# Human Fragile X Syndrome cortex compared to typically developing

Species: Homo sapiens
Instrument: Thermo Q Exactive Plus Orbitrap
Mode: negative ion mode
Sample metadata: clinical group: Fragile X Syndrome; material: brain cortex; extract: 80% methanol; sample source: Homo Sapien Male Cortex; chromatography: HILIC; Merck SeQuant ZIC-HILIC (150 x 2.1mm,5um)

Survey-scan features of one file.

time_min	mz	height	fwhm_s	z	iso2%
9.47	279.945	5.1e4	10	-	-
9.47	252.924	4.0e4	7	-	-
9.47	312.891	4.0e4	6	-	-
9.47	326.935	3.2e4	6	-	-
9.49	269.091	2.6e5	21	-	-
9.49	141.014	1.4e5	19	-	-
9.49	231.027	1.1e5	13	-	-
9.49	439.086	1.1e5	10	-	-
9.49	189.051	5.7e4	15	-	-
9.49	136.032	4.4e4	22	-	-
9.49	399.904	3.8e4	9	-	-
9.49	287.029	2.9e4	5	-	-
9.49	347.040	1.5e5	17	-	-
9.49	336.994	1.1e5	7	-	-
9.49	325.078	3.6e4	20	-	-
9.49	396.115	3.2e4	15	1	-
9.51	266.968	1.2e5	9	-	-
9.51	357.948	1.1e5	10	-	-
9.52	260.024	1.2e5	15	-	-
9.52	377.922	8.6e4	10	-	-
9.52	500.931	4.0e4	13	-	-
9.52	455.926	3.1e4	13	-	-
9.54	209.030	1.8e5	20	-	-
9.54	314.880	9.4e4	9	-	-
9.54	326.989	6.6e4	11	-	-
9.54	330.953	4.6e4	7	-	-
9.54	480.113	4.5e4	12	-	-
9.54	239.034	4.4e4	15	-	-
9.54	232.130	3.3e4	16	-	-
9.54	479.870	5.7e4	16	-	-
9.54	445.017	3.3e4	12	-	-
9.56	201.051	8.4e4	23	-	-
9.56	455.912	6.1e4	14	1	27
9.56	335.966	4.9e4	13	-	-
9.56	574.962	3.7e4	12	-	-
9.56	382.136	3.2e4	23	-	-
9.58	245.114	1.7e5	16	1	-
9.58	167.996	6.9e4	20	-	-
9.58	288.997	5.9e4	19	-	-
9.58	142.015	5.1e4	17	-	-
